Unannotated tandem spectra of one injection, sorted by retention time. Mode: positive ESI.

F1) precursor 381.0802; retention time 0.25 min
102.056 [42] 110.072 [85] 130.054 [76] 136.064 [113] 137.067 [52] 152.073 [40] 154.943 [121] 158.924 [41] 162.080 [41] 164.931 [222] 168.070 [39] 172.953 [73] 180.974 [66] 190.962 [73] 196.878 [210] 200.992 [54] 203.053 [999] 204.057 [69] 212.853 [112] 214.964 [110] 221.062 [75] 222.032 [54] 226.966 [57] 226.992 [40] 232.978 [106] 240.910 [72] 255.951 [57] 266.872 [43] 278.928 [44] 282.113 [41] 284.890 [48] 295.930 [40] 296.945 [48] 310.909 [46] 356.894 [67] 379.118 [58]

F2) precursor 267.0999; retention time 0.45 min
94.066 [96] 103.059 [58] 110.035 [47] 122.063 [79] 135.030 [94] 136.064 [546] 137.048 [295] 144.053 [43] 150.056 [999] 151.059 [151] 151.089 [43] 152.057 [659] 152.954 [38] 153.041 [97] 165.105 [55] 166.062 [43] 170.109 [37] 171.036 [40] 201.132 [49] 205.098 [70] 223.107 [53]

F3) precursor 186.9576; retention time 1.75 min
84.960 [55] 89.039 [150] 97.970 [71] 97.995 [55] 116.049 [236] 134.010 [71] 144.047 [284] 162.056 [999] 174.982 [60]

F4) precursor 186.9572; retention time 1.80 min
84.960 [141] 89.039 [70] 98.988 [38] 116.051 [288] 141.957 [36] 144.045 [190] 162.056 [999] 174.984 [53]

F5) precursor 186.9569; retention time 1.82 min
84.962 [103] 89.041 [95] 116.051 [200] 134.060 [52] 144.046 [341] 158.970 [48] 162.056 [999] 176.980 [89]

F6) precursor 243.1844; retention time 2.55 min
81.070 [171] 84.082 [100] 95.088 [80] 102.093 [999] 103.096 [100] 115.055 [47] 123.118 [284] 128.043 [48] 139.009 [77] 149.063 [57] 156.082 [60] 176.982 [97] 184.171 [93] 186.150 [71]

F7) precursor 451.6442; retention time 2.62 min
97.029 [124] 122.069 [39] 132.056 [36] 136.085 [39] 187.062 [49] 196.062 [47] 204.088 [999] 205.066 [48] 205.094 [156] 221.055 [37] 242.068 [48] 385.062 [63]

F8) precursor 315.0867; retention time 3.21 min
84.082 [220] 100.077 [60] 101.060 [135] 112.077 [193] 130.088 [322] 153.070 [43] 165.071 [26] 167.084 [31] 177.072 [43] 178.080 [35] 179.086 [87] 181.065 [130] 182.072 [30] 189.070 [45] 197.058 [32] 199.075 [184] 200.077 [43] 205.069 [31] 207.081 [139] 208.087 [37] 209.062 [41] 213.090 [31] 217.067 [40] 223.076 [266] 224.080 [55] 227.071 [258] 228.072 [29] 235.076 [120] 237.059 [26] 241.088 [134] 251.073 [71] 253.086 [32] 255.065 [999] 256.069 [183] 269.083 [72] 298.202 [52]

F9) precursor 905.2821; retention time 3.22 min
281.100 [45] 903.281 [174] 905.286 [999]

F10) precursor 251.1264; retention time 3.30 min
105.075 [62] 131.002 [48] 145.100 [51] 148.020 [101] 168.037 [48] 182.045 [62] 188.068 [67] 190.084 [85] 194.027 [999] 195.037 [70] 231.009 [54] 236.038 [228]

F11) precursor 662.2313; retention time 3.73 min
249.092 [94] 253.087 [25] 267.103 [205] 268.106 [37] 285.113 [25] 295.098 [999] 296.101 [197] 297.104 [25] 313.108 [112] 314.111 [20]

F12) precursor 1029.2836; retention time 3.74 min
343.089 [23] 369.066 [270] 370.068 [58] 387.076 [999] 388.079 [196] 389.081 [39] 699.175 [928] 700.179 [421] 701.181 [94]

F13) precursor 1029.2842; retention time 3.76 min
353.102 [58] 369.065 [210] 370.074 [61] 375.077 [57] 387.078 [999] 388.079 [197] 389.078 [24] 423.118 [28] 699.174 [807] 700.182 [241] 701.173 [60]

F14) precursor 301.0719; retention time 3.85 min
91.057 [30] 109.106 [30] 117.073 [42] 119.055 [37] 121.065 [39] 121.103 [41] 123.046 [118] 123.080 [59] 131.085 [40] 133.068 [56] 133.103 [30] 139.108 [31] 145.065 [41] 148.081 [31] 157.103 [37] 161.062 [40] 163.078 [86] 165.068 [55] 171.047 [77] 177.058 [104] 195.083 [47] 213.052 [37] 219.083 [71] 226.069 [31] 227.121 [32] 241.051 [999] 242.052 [130] 243.062 [31] 244.095 [31] 245.148 [34] 253.096 [35] 259.058 [33] 267.109 [45] 268.987 [37]

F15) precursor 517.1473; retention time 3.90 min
107.050 [63] 123.045 [102] 138.096 [47] 148.079 [51] 165.055 [48] 177.052 [69] 181.088 [48] 195.062 [53] 205.089 [50] 235.133 [55] 241.080 [48] 268.049 [50] 277.111 [51] 283.114 [55] 287.121 [51] 333.063 [280] 353.147 [56] 385.048 [63] 470.212 [48] 473.156 [91] 474.159 [95] 489.128 [67] 501.118 [101] 514.260 [57] 515.266 [108] 517.145 [999]

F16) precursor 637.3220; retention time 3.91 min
123.042 [74] 140.072 [87] 193.089 [78] 208.101 [86] 245.140 [69] 261.125 [55] 281.134 [55] 287.138 [262] 288.144 [96] 289.144 [60] 295.061 [65] 295.116 [54] 295.151 [74] 303.130 [98] 305.150 [496] 306.158 [123] 311.082 [118] 311.151 [53] 321.140 [137] 323.150 [124] 325.163 [180] 327.137 [66] 329.161 [132] 333.063 [513] 334.071 [69] 343.164 [318] 344.175 [999] 345.175 [172] 468.234 [65] 469.260 [210] 470.263 [72] 512.241 [166] 633.839 [103] 634.340 [195] 635.370 [58] 637.322 [406]

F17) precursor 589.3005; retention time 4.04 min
147.122 [55] 177.089 [60] 180.072 [49] 207.145 [49] 213.045 [47] 227.106 [51] 262.127 [105] 268.118 [49] 269.134 [59] 271.110 [48] 271.144 [151] 281.092 [57] 281.137 [56] 282.133 [56] 297.161 [330] 298.162 [126] 299.141 [49] 333.063 [77] 335.067 [55] 350.016 [51] 355.173 [50] 384.175 [87] 385.195 [81] 402.184 [61] 403.200 [86] 406.212 [161] 419.225 [74] 420.232 [191] 421.239 [999] 422.242 [451] 452.214 [54] 519.149 [51] 558.024 [84] 586.313 [57] 587.307 [64] 589.301 [259]

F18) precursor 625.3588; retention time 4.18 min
393.971 [25] 455.990 [21] 475.993 [23] 477.989 [45] 540.006 [123] 541.011 [24] 558.018 [48] 622.029 [999] 623.032 [244]

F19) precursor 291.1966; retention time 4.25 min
79.055 [37] 91.056 [83] 93.071 [45] 97.065 [51] 105.071 [74] 107.073 [96] 108.082 [165] 113.059 [39] 117.075 [68] 120.080 [127] 121.093 [37] 132.087 [38] 143.087 [39] 145.103 [40] 147.110 [42] 159.118 [65] 162.055 [34] 162.131 [63] 163.137 [144] 169.989 [33] 173.133 [38] 176.145 [81] 189.128 [38] 190.160 [90] 201.128 [37] 221.109 [34] 227.056 [46] 246.224 [283] 247.229 [39] 274.218 [999] 275.221 [267]

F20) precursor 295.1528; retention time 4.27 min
93.072 [103] 107.050 [90] 107.087 [55] 108.080 [100] 109.067 [75] 111.086 [67] 115.052 [79] 119.085 [122] 120.082 [92] 121.087 [82] 133.101 [61] 135.081 [82] 138.092 [60] 143.074 [65] 145.100 [72] 147.117 [65] 149.100 [86] 158.107 [66] 163.033 [108] 164.140 [126] 168.105 [86] 177.146 [66] 179.069 [97] 224.106 [59] 235.135 [77] 247.229 [218] 258.050 [200] 259.058 [142] 274.218 [131] 275.220 [759] 276.225 [59] 292.227 [179] 293.134 [76] 293.231 [999] 295.153 [194]

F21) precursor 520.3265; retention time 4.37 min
109.104 [33] 111.081 [40] 119.085 [30] 123.045 [67] 123.079 [33] 133.101 [31] 171.124 [30] 178.057 [39] 179.104 [30] 197.077 [43] 203.127 [33] 209.076 [55] 248.129 [47] 254.103 [31] 269.126 [36] 319.200 [34] 349.170 [35] 365.160 [30] 373.103 [30] 402.261 [42] 420.281 [44] 453.279 [35] 465.307 [30] 477.121 [60] 517.275 [40] 518.259 [37] 518.311 [96] 520.325 [999]

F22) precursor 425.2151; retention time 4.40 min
95.088 [55] 118.086 [78] 125.095 [70] 126.093 [108] 131.087 [53] 139.075 [52] 140.071 [64] 147.118 [97] 154.089 [52] 170.103 [55] 177.055 [103] 181.090 [85] 195.103 [68] 209.077 [75] 210.163 [61] 215.058 [65] 219.098 [75] 222.148 [62] 227.159 [59] 235.166 [52] 237.109 [125] 237.148 [66] 255.122 [60] 272.150 [66] 285.162 [60] 292.111 [57] 300.178 [56] 301.193 [999] 302.196 [211] 406.252 [80] 409.266 [56] 410.295 [56] 422.280 [85] 423.241 [132] 423.290 [165]

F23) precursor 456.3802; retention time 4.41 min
72.083 [10] 84.082 [5] 86.098 [50] 87.101 [5] 93.071 [6] 109.102 [5] 114.092 [149] 115.095 [8] 123.041 [5] 131.119 [14] 140.144 [76] 141.148 [11] 157.171 [6] 198.196 [7] 199.182 [182] 200.185 [30] 204.177 [16] 209.078 [7] 216.208 [74] 217.211 [13] 237.110 [5] 240.197 [8] 307.278 [8] 308.259 [17] 325.290 [7] 326.269 [7] 343.297 [15] 397.345 [127] 398.347 [30] 399.349 [9] 438.373 [10] 456.380 [999]

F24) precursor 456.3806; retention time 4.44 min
72.084 [21] 86.097 [52] 95.086 [10] 109.103 [11] 114.093 [176] 115.096 [14] 123.043 [26] 124.047 [10] 131.120 [14] 140.143 [70] 147.083 [11] 157.172 [14] 159.117 [13] 163.072 [11] 179.064 [13] 198.198 [13] 199.182 [174] 200.183 [22] 204.176 [15] 209.084 [10] 216.208 [70] 237.113 [22] 240.195 [14] 269.134 [10] 272.205 [11] 308.265 [10] 311.143 [11] 326.265 [10] 329.180 [11] 343.294 [21] 397.344 [149] 398.346 [40] 399.346 [13] 438.370 [18] 454.258 [11] 456.381 [999]

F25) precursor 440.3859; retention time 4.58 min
72.082 [33] 83.088 [36] 95.085 [36] 97.103 [63] 107.050 [26] 114.092 [71] 123.047 [39] 123.080 [48] 126.128 [52] 131.122 [34] 133.102 [25] 137.063 [35] 157.100 [40] 179.071 [26] 185.166 [203] 191.140 [26] 193.082 [34] 193.192 [59] 212.161 [32] 234.148 [35] 235.128 [32] 237.112 [33] 251.125 [51] 269.137 [27] 301.158 [29] 310.277 [144] 311.277 [43] 327.307 [34] 353.156 [32] 353.223 [31] 381.352 [51] 390.176 [27] 422.297 [40] 438.201 [42] 438.298 [70] 440.387 [999]

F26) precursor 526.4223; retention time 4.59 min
105.073 [56] 114.090 [128] 123.040 [58] 125.099 [59] 135.083 [86] 149.099 [52] 151.074 [49] 156.108 [51] 169.085 [55] 179.068 [60] 199.182 [61] 209.080 [84] 237.108 [61] 263.130 [63] 265.086 [56] 266.173 [60] 267.122 [54] 267.174 [76] 272.168 [51] 279.123 [52] 309.175 [63] 311.118 [50] 313.073 [49] 315.049 [84] 331.082 [999] 332.086 [218] 378.294 [63] 383.167 [48] 467.382 [56] 510.336 [59] 523.292 [65] 524.286 [54] 524.332 [137] 526.421 [961]

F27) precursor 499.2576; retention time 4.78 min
109.065 [54] 121.102 [53] 123.043 [102] 137.057 [68] 147.121 [66] 163.076 [56] 165.090 [86] 179.106 [67] 181.084 [86] 193.087 [54] 197.078 [124] 223.095 [69] 235.128 [73] 237.109 [88] 237.147 [62] 239.127 [73] 251.094 [85] 251.127 [81] 267.124 [62] 269.105 [349] 271.116 [65] 287.118 [591] 288.124 [82] 295.149 [56] 305.127 [999] 306.134 [125] 307.131 [65] 323.139 [96] 331.086 [171] 368.263 [89] 386.273 [104] 404.294 [95] 496.275 [74] 497.262 [87] 497.294 [93] 499.264 [176]

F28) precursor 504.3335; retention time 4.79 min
81.072 [8] 101.060 [21] 105.070 [11] 109.102 [9] 119.088 [14] 123.042 [11] 131.086 [13] 137.059 [13] 137.099 [9] 147.082 [11] 147.118 [10] 166.066 [9] 171.112 [10] 177.089 [10] 181.083 [11] 187.152 [14] 193.084 [10] 197.077 [10] 211.115 [8] 275.120 [9] 333.235 [8] 339.196 [15] 356.216 [23] 357.131 [10] 357.224 [8] 368.256 [28] 386.270 [67] 387.271 [21] 404.125 [9] 404.279 [55] 405.285 [15] 486.317 [10] 491.137 [8] 502.291 [9] 502.333 [22] 504.333 [999]

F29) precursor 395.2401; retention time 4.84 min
81.071 [51] 97.067 [116] 123.042 [51] 135.078 [44] 139.007 [44] 173.096 [49] 175.025 [56] 209.047 [52] 209.078 [65] 237.107 [129] 265.104 [64] 393.191 [53] 395.242 [999]

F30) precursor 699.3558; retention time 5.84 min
81.072 [9] 121.067 [8] 123.043 [7] 131.084 [7] 137.058 [16] 177.012 [7] 181.084 [15] 209.082 [9] 221.111 [11] 237.115 [7] 249.149 [9] 267.140 [8] 279.148 [9] 309.167 [7] 341.160 [11] 343.083 [7] 343.173 [7] 347.105 [8] 385.185 [8] 401.181 [9] 437.195 [35] 537.304 [110] 538.313 [32] 697.372 [12] 699.356 [999]

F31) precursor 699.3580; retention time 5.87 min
109.101 [35] 123.043 [61] 124.046 [38] 133.104 [46] 191.072 [35] 193.085 [46] 197.080 [64] 239.097 [41] 255.120 [66] 309.141 [51] 337.098 [48] 347.095 [50] 353.165 [45] 369.185 [50] 397.191 [45] 413.051 [35] 437.194 [67] 537.295 [46] 697.400 [46] 699.356 [999]

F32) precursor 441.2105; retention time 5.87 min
85.103 [62] 95.085 [61] 97.066 [27] 105.071 [49] 109.103 [38] 119.085 [27] 123.041 [123] 123.080 [34] 123.119 [65] 137.059 [60] 137.132 [31] 139.080 [28] 157.099 [27] 179.070 [52] 179.110 [28] 193.082 [79] 195.098 [40] 203.107 [30] 219.147 [32] 221.119 [27] 235.131 [48] 237.110 [113] 243.231 [102] 253.095 [27] 255.122 [46] 268.265 [64] 295.161 [37] 297.243 [95] 298.255 [32] 299.260 [999] 300.265 [169] 301.270 [43] 355.202 [27] 422.284 [30] 439.234 [68] 439.372 [28]

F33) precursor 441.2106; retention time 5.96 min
95.089 [66] 101.056 [52] 107.087 [120] 109.065 [52] 111.080 [81] 123.044 [223] 123.079 [61] 123.118 [128] 133.098 [64] 137.057 [111] 147.113 [73] 149.097 [74] 149.133 [92] 161.135 [70] 163.075 [150] 163.147 [66] 167.105 [60] 171.116 [66] 175.145 [66] 177.166 [103] 195.098 [58] 201.164 [74] 203.174 [54] 235.136 [67] 237.110 [80] 243.233 [62] 249.184 [64] 250.963 [56] 251.126 [58] 253.104 [89] 268.264 [120] 285.240 [55] 299.258 [999] 300.263 [226] 311.140 [84] 351.147 [65]

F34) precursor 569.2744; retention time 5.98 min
123.043 [74] 175.029 [24] 176.094 [35] 195.095 [18] 197.080 [31] 198.103 [21] 223.129 [23] 229.086 [20] 237.111 [18] 253.139 [36] 267.119 [24] 277.142 [18] 295.119 [20] 297.164 [24] 311.124 [21] 325.162 [26] 353.190 [27] 409.155 [24] 409.219 [18] 427.270 [20] 465.252 [25] 469.266 [23] 481.227 [39] 487.261 [21] 493.234 [20] 509.255 [101] 510.263 [20] 518.282 [18] 541.278 [29] 542.273 [20] 549.315 [18] 567.260 [35] 567.347 [48] 569.276 [999]

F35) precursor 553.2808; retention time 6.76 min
123.043 [12] 135.118 [7] 181.086 [12] 237.109 [11] 421.239 [7] 423.253 [20] 433.201 [9] 435.232 [7] 447.221 [8] 449.235 [16] 450.226 [7] 451.250 [7] 452.251 [12] 453.263 [15] 454.266 [7] 465.234 [19] 479.245 [9] 493.249 [10] 494.238 [11] 495.276 [32] 496.273 [12] 507.260 [11] 508.246 [7] 520.242 [11] 521.257 [39] 522.258 [31] 523.270 [172] 524.274 [63] 525.285 [54] 526.281 [24] 533.256 [12] 535.273 [30] 536.273 [11] 551.267 [294] 551.372 [13] 553.281 [999]

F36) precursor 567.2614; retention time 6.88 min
506.228 [30] 539.262 [30] 565.247 [999] 567.261 [357]

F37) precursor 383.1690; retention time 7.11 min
95.087 [260] 121.063 [383] 123.042 [509] 137.059 [330] 139.077 [290] 153.091 [303] 163.075 [253] 177.089 [253] 179.069 [303] 179.106 [346] 195.099 [276] 195.135 [316] 197.079 [453] 209.079 [376] 215.017 [260] 223.098 [253] 225.073 [253] 237.114 [373] 253.102 [316] 295.154 [663] 337.206 [256] 339.219 [599] 343.220 [456] 355.216 [456] 357.250 [323] 361.237 [276] 373.226 [999]

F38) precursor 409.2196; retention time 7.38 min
123.042 [501] 134.102 [480] 147.115 [407] 151.075 [528] 175.116 [355] 179.070 [566] 181.082 [394] 195.061 [355] 195.103 [459] 203.147 [865] 217.161 [467] 223.096 [791] 237.111 [999] 349.162 [415] 407.188 [385]

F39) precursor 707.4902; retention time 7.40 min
123.080 [55] 137.060 [70] 177.090 [37] 237.106 [42] 239.120 [47] 251.131 [42] 253.106 [46] 255.092 [42] 263.126 [38] 319.231 [39] 335.148 [39] 351.180 [66] 419.237 [38] 704.495 [36] 707.489 [999]

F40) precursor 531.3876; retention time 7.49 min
123.041 [49] 137.058 [115] 181.086 [57] 197.080 [65] 209.080 [42] 211.095 [107] 223.096 [49] 255.124 [63] 267.123 [45] 269.138 [42] 271.121 [46] 295.152 [46] 363.288 [41] 529.342 [81] 529.393 [117] 531.387 [999]

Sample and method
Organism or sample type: Rhinoceros unicornis
Mass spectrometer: maXis
Study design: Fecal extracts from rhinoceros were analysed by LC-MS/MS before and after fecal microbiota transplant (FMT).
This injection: extract: methanol; material: feces; method: maXis C18 UHPLC positive
Dataset: SD Zoo - Rhino FMT - Maxis
